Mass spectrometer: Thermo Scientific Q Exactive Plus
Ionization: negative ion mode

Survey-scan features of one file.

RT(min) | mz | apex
12.62 | 374.245 | 1.2e5
12.62 | 343.213 | 1.2e5
12.63 | 440.302 | 1.6e5
12.63 | 474.263 | 1.2e5
12.63 | 491.337 | 9.1e4
12.64 | 481.108 | 6.3e5
12.64 | 339.087 | 1.7e5
12.66 | 467.247 | 1.0e6
12.66 | 431.184 | 7.9e5
12.66 | 425.291 | 2.9e5
12.66 | 448.174 | 1.2e5
12.66 | 617.294 | 9.6e4
12.66 | 425.149 | 9.5e5
12.66 | 464.160 | 6.4e5
12.66 | 470.195 | 3.5e5
12.66 | 195.139 | 3.2e5
12.66 | 361.133 | 2.7e5
12.66 | 651.375 | 2.5e5
12.66 | 442.139 | 1.4e5
12.66 | 379.143 | 1.3e5
12.66 | 280.124 | 1.1e5
12.66 | 307.116 | 1.1e5
12.66 | 445.296 | 9.2e4
12.66 | 468.031 | 9.1e4
12.66 | 493.136 | 8.7e4
12.68 | 481.263 | 7.1e5
12.68 | 424.247 | 2.6e5
12.68 | 155.874 | 2.2e5
12.68 | 475.197 | 1.0e5
12.69 | 384.275 | 9.0e5
12.69 | 349.166 | 5.6e5
12.69 | 425.118 | 5.5e5
12.69 | 157.872 | 9.7e4
12.69 | 464.129 | 9.7e4
12.70 | 571.114 | 3.4e5
12.70 | 643.427 | 1.1e5
12.71 | 566.124 | 1.3e5
12.72 | 146.939 | 6.8e5
12.72 | 481.108 | 5.0e5
12.72 | 319.191 | 4.3e5
12.72 | 311.223 | 4.0e5
12.72 | 287.223 | 2.6e5
12.72 | 383.328 | 2.6e5
12.72 | 258.916 | 1.8e5
12.72 | 129.976 | 1.8e5
12.72 | 271.192 | 1.8e5
12.72 | 660.417 | 1.8e5
12.72 | 575.108 | 1.6e5
12.72 | 461.101 | 1.2e5
12.72 | 248.961 | 1.1e5
12.72 | 614.119 | 9.4e4
12.73 | 498.213 | 1.1e6
12.73 | 449.174 | 9.0e5
12.73 | 84.009 | 6.6e5
12.73 | 787.419 | 6.0e5
12.73 | 423.287 | 4.3e5
12.73 | 84.991 | 4.1e5
12.73 | 401.266 | 3.2e5
12.73 | 476.193 | 3.1e5
12.73 | 511.096 | 3.0e5
12.73 | 84.008 | 2.7e5
12.73 | 485.103 | 1.9e5
12.73 | 365.197 | 1.9e5
12.73 | 550.107 | 1.7e5
12.73 | 102.949 | 1.6e5
12.73 | 497.103 | 1.5e5
12.73 | 452.174 | 1.3e5
12.73 | 785.195 | 1.1e5
12.73 | 524.113 | 1.1e5
12.73 | 146.923 | 1.1e5
12.73 | 554.125 | 9.7e4
12.73 | 456.279 | 9.3e4
12.73 | 283.192 | 8.9e4
12.73 | 528.086 | 8.8e4
12.74 | 381.226 | 9.8e5
12.74 | 124.002 | 8.4e5
12.74 | 376.234 | 7.6e5
12.74 | 420.237 | 6.0e5
12.74 | 191.008 | 4.0e5
12.74 | 534.344 | 3.2e5
12.74 | 753.428 | 3.0e5
12.74 | 416.302 | 2.6e5
12.74 | 349.215 | 2.6e5
12.74 | 413.163 | 2.4e5
12.74 | 517.295 | 1.6e5
12.74 | 929.529 | 1.4e5
12.74 | 80.012 | 1.3e5
12.74 | 627.484 | 1.2e5
12.74 | 285.207 | 1.1e5
12.74 | 448.234 | 8.5e4
12.76 | 489.130 | 7.5e5
12.76 | 522.326 | 3.8e5
12.76 | 168.987 | 3.0e5
12.76 | 528.141 | 2.7e5
12.76 | 293.176 | 2.3e5
12.76 | 481.353 | 2.2e5
12.76 | 506.120 | 1.7e5
12.76 | 495.279 | 1.3e5
12.76 | 345.032 | 1.3e5
12.76 | 499.310 | 9.6e4
12.76 | 570.096 | 9.2e4
12.76 | 339.254 | 9.1e4
12.76 | 327.181 | 8.5e4
12.77 | 545.120 | 5.1e5
12.77 | 331.192 | 2.2e5
12.77 | 224.093 | 2.0e5
12.77 | 411.334 | 1.8e5
12.77 | 433.259 | 1.4e5
12.79 | 829.222 | 2.0e5
12.79 | 393.250 | 1.6e5
12.79 | 407.328 | 9.4e5
12.79 | 341.103 | 3.4e5
12.79 | 215.165 | 3.1e5
12.79 | 635.126 | 2.3e5
12.79 | 447.312 | 1.7e5
12.79 | 763.150 | 1.5e5
12.80 | 406.263 | 2.7e5
12.80 | 417.265 | 1.8e5
12.82 | 573.181 | 8.8e4
12.82 | 467.338 | 8.5e4
12.83 | 382.260 | 1.8e5
12.84 | 540.264 | 7.2e5
12.84 | 528.141 | 6.1e5
12.84 | 637.396 | 4.1e5
12.84 | 506.121 | 3.8e5
12.84 | 266.103 | 2.1e5
12.84 | 409.344 | 1.3e5
12.84 | 525.114 | 1.1e5
12.84 | 557.118 | 1.0e5
12.85 | 639.411 | 9.8e5
12.85 | 540.300 | 7.5e5
12.85 | 401.266 | 4.5e5
12.85 | 575.109 | 2.9e5
12.85 | 497.294 | 2.7e5
12.85 | 614.119 | 1.1e5
12.85 | 561.115 | 9.1e4
12.85 | 345.211 | 8.9e4
12.86 | 571.114 | 5.2e5
12.86 | 389.270 | 2.8e5
12.86 | 482.253 | 2.1e5
12.86 | 549.116 | 1.7e5
12.86 | 457.258 | 1.5e5
12.86 | 239.165 | 8.7e4
12.87 | 300.124 | 1.4e5
12.87 | 699.138 | 1.1e5
12.88 | 553.143 | 8.0e5
12.88 | 438.263 | 6.7e5
12.88 | 592.154 | 3.3e5
12.88 | 479.338 | 2.6e5
12.88 | 570.133 | 2.4e5
12.88 | 952.529 | 2.3e5
12.88 | 577.365 | 2.0e5
12.88 | 875.255 | 2.0e5
12.88 | 442.318 | 1.7e5
12.88 | 437.350 | 1.4e5
12.88 | 361.239 | 9.7e4
12.90 | 496.274 | 3.3e5
12.90 | 517.315 | 2.3e5
12.90 | 463.112 | 2.1e5
12.90 | 451.307 | 2.0e5
12.90 | 534.344 | 2.0e5
12.91 | 467.338 | 1.3e5
12.91 | 507.101 | 1.3e5
12.91 | 263.166 | 1.0e5
12.92 | 609.133 | 2.6e5
12.92 | 447.273 | 1.1e5
12.93 | 563.120 | 4.2e5
12.93 | 505.114 | 3.9e5
12.93 | 398.266 | 3.8e5
12.93 | 723.381 | 2.5e5
12.93 | 401.182 | 1.4e5
12.93 | 534.308 | 9.7e4
12.93 | 180.974 | 9.0e4
12.94 | 495.297 | 1.1e6
12.94 | 449.291 | 9.4e5
12.94 | 635.126 | 3.4e5
12.94 | 185.950 | 2.4e5
12.94 | 517.279 | 1.7e5
12.94 | 192.929 | 1.5e5
12.94 | 326.903 | 1.4e5
12.94 | 151.996 | 1.1e5
12.94 | 253.937 | 9.4e4
12.94 | 152.978 | 8.6e4
12.95 | 592.154 | 6.9e5
12.95 | 570.133 | 4.0e5
12.95 | 621.130 | 1.1e5
12.95 | 555.300 | 9.5e4
12.95 | 468.345 | 9.2e4
12.96 | 315.254 | 5.1e5
12.96 | 333.207 | 3.1e5
12.97 | 482.252 | 6.9e5
12.97 | 617.155 | 6.2e5
12.97 | 355.249 | 1.2e5
12.99 | 830.579 | 5.8e5
12.99 | 653.152 | 5.5e5
12.99 | 571.113 | 3.3e5
12.99 | 999.477 | 2.7e5
12.99 | 521.348 | 2.1e5
12.99 | 506.120 | 1.9e5
12.99 | 232.932 | 1.6e5
12.99 | 524.367 | 1.5e5
12.99 | 955.522 | 1.3e5
12.99 | 224.937 | 1.0e5
12.99 | 339.200 | 1.0e5
12.99 | 555.335 | 9.6e4
12.99 | 537.324 | 8.5e4
13.00 | 87.290 | 1.1e6
13.00 | 455.242 | 5.6e5
13.00 | 491.210 | 5.1e5
13.00 | 467.320 | 4.8e5
13.00 | 109.324 | 3.5e5
13.00 | 195.896 | 3.1e5
13.00 | 673.143 | 3.0e5
13.00 | 528.142 | 2.6e5
13.00 | 409.296 | 2.6e5
13.00 | 507.309 | 2.6e5
13.00 | 187.942 | 2.5e5
13.00 | 453.322 | 2.3e5
13.00 | 87.401 | 2.2e5
13.00 | 285.207 | 1.9e5
13.00 | 645.325 | 1.8e5
13.00 | 810.573 | 1.6e5
13.00 | 196.147 | 1.6e5
13.00 | 551.395 | 1.6e5
13.00 | 497.348 | 1.2e5
13.00 | 677.523 | 1.2e5
13.00 | 475.306 | 9.6e4
13.00 | 513.290 | 9.4e4
13.00 | 641.123 | 8.5e4
13.01 | 427.262 | 9.5e5
13.01 | 699.137 | 4.5e5
13.01 | 578.218 | 3.8e5
13.01 | 839.650 | 3.3e5
13.01 | 89.509 | 3.0e5
13.01 | 477.322 | 2.7e5
13.01 | 799.595 | 2.5e5
13.01 | 493.317 | 2.4e5
13.01 | 451.306 | 2.1e5
13.01 | 325.184 | 1.9e5
13.01 | 614.372 | 1.6e5
13.01 | 89.621 | 1.6e5
13.01 | 505.353 | 1.5e5
13.01 | 536.358 | 1.3e5
13.01 | 89.508 | 1.2e5
13.01 | 525.380 | 1.1e5
13.01 | 430.262 | 1.0e5
13.01 | 489.262 | 1.0e5
13.01 | 567.390 | 9.6e4
13.01 | 469.258 | 8.6e4
13.02 | 231.932 | 1.1e6
13.02 | 953.510 | 4.2e5
13.02 | 523.364 | 4.0e5
13.02 | 797.455 | 3.1e5
13.02 | 609.132 | 2.9e5
13.02 | 511.304 | 2.3e5
13.02 | 447.312 | 1.3e5
13.02 | 701.469 | 1.3e5
13.02 | 436.320 | 1.3e5
13.02 | 885.556 | 1.1e5
13.02 | 97.439 | 1.1e5
13.02 | 405.264 | 1.0e5
13.04 | 84.009 | 8.8e5
13.04 | 656.166 | 8.1e5
13.04 | 498.344 | 6.2e5
13.04 | 520.364 | 3.8e5
13.04 | 634.146 | 3.6e5
13.04 | 469.108 | 3.2e5
13.04 | 476.264 | 2.9e5
13.04 | 134.865 | 2.3e5
13.04 | 363.254 | 1.8e5
13.04 | 505.373 | 1.6e5
13.04 | 428.301 | 1.4e5
13.04 | 607.126 | 1.3e5
13.04 | 449.243 | 1.1e5
13.04 | 718.460 | 8.8e4
13.04 | 576.261 | 8.7e4
13.05 | 537.216 | 6.4e5
13.05 | 498.283 | 3.7e5
13.05 | 132.868 | 3.1e5
13.05 | 404.281 | 1.8e5
13.05 | 703.133 | 1.7e5
13.05 | 551.127 | 1.1e5
13.06 | 146.966 | 5.3e5
13.06 | 527.260 | 3.0e5
13.06 | 737.158 | 2.4e5
13.06 | 635.126 | 2.4e5
13.06 | 763.173 | 2.3e5
13.06 | 293.212 | 2.1e5
13.06 | 605.203 | 1.1e5
13.06 | 576.227 | 8.9e4
13.08 | 371.255 | 2.3e5
13.08 | 566.271 | 1.0e5
13.08 | 409.344 | 9.7e5
13.08 | 384.276 | 3.2e5
13.08 | 555.300 | 2.9e5
13.08 | 467.338 | 2.7e5
13.08 | 564.331 | 2.1e5
13.08 | 400.271 | 1.9e5
13.08 | 788.423 | 1.6e5
13.08 | 383.242 | 1.3e5
13.08 | 593.157 | 1.1e5
13.10 | 313.079 | 3.0e5
13.10 | 595.385 | 2.9e5
13.10 | 229.145 | 2.1e5
13.10 | 933.243 | 1.5e5
13.10 | 625.344 | 8.8e4
13.11 | 681.168 | 7.6e5
13.11 | 435.275 | 5.3e5
13.11 | 720.179 | 3.2e5
13.11 | 698.158 | 2.1e5
13.11 | 519.130 | 2.0e5
13.11 | 544.267 | 1.0e5
13.12 | 444.333 | 5.9e5
13.12 | 146.939 | 4.6e5
13.12 | 787.420 | 3.7e5
13.12 | 255.233 | 1.9e5
13.12 | 801.194 | 1.1e5
13.13 | 190.929 | 9.2e5
13.13 | 572.131 | 8.2e5
13.13 | 550.111 | 4.9e5
13.13 | 311.223 | 1.9e5
13.13 | 827.188 | 1.1e5
13.13 | 637.396 | 9.7e4
13.13 | 102.949 | 9.4e4
13.13 | 512.321 | 8.9e4
13.14 | 577.135 | 2.0e5
13.15 | 699.381 | 2.8e5
13.15 | 443.349 | 2.0e5
13.15 | 229.181 | 1.9e5
13.15 | 699.138 | 1.5e5
13.15 | 155.874 | 1.2e5
13.15 | 977.253 | 1.2e5
13.16 | 483.270 | 4.4e5
13.16 | 522.280 | 1.9e5
13.16 | 467.301 | 1.7e5
13.16 | 392.263 | 1.5e5
13.16 | 784.214 | 1.4e5
13.16 | 317.212 | 1.2e5
13.16 | 433.332 | 1.1e5
13.16 | 577.375 | 1.0e5
13.16 | 762.192 | 9.6e4
13.16 | 515.206 | 9.1e4
13.16 | 746.184 | 9.0e4
13.17 | 452.278 | 6.9e5
13.17 | 656.166 | 5.2e5
13.17 | 575.119 | 4.4e5
13.17 | 634.145 | 2.8e5
13.18 | 258.916 | 1.6e5
13.18 | 329.270 | 1.1e5
13.18 | 323.223 | 1.1e5
13.18 | 253.937 | 9.5e4
13.19 | 614.123 | 3.8e5
13.19 | 277.145 | 2.9e5
13.19 | 185.950 | 2.3e5
13.19 | 333.135 | 1.6e5
13.19 | 763.171 | 1.2e5
13.19 | 372.146 | 1.0e5
13.19 | 146.923 | 8.6e4
13.20 | 636.143 | 9.2e5
13.20 | 447.312 | 9.2e5
13.20 | 520.364 | 7.3e5
13.20 | 101.981 | 5.3e5
13.20 | 540.331 | 2.2e5
13.20 | 498.343 | 1.7e5
13.20 | 471.325 | 1.7e5
13.20 | 470.349 | 1.6e5
13.20 | 168.987 | 1.5e5
13.20 | 192.929 | 1.5e5
13.20 | 493.317 | 1.0e5
13.20 | 665.120 | 1.0e5
13.22 | 347.223 | 5.8e5
13.22 | 464.160 | 4.9e5
13.22 | 425.149 | 2.4e5
13.22 | 361.133 | 1.7e5
13.22 | 809.216 | 1.7e5
13.22 | 407.138 | 1.2e5
13.22 | 241.181 | 1.2e5
13.22 | 567.297 | 1.0e5
13.22 | 885.734 | 8.6e4
13.23 | 681.168 | 1.1e6
13.23 | 517.315 | 6.0e5
13.23 | 534.344 | 4.8e5
13.23 | 720.179 | 4.3e5
13.23 | 311.223 | 2.8e5
13.23 | 698.158 | 2.3e5
13.23 | 783.658 | 2.3e5
13.23 | 556.325 | 1.9e5
13.23 | 490.354 | 1.5e5
13.23 | 585.303 | 1.2e5
13.23 | 549.253 | 8.9e4
13.23 | 485.304 | 8.5e4
13.25 | 699.381 | 4.6e5
13.25 | 527.305 | 1.1e5
13.26 | 700.156 | 7.6e5
13.26 | 297.153 | 7.4e5
13.26 | 295.228 | 6.4e5
13.26 | 479.338 | 4.4e5
13.26 | 678.135 | 3.9e5
13.26 | 270.208 | 2.7e5
13.26 | 541.320 | 2.1e5
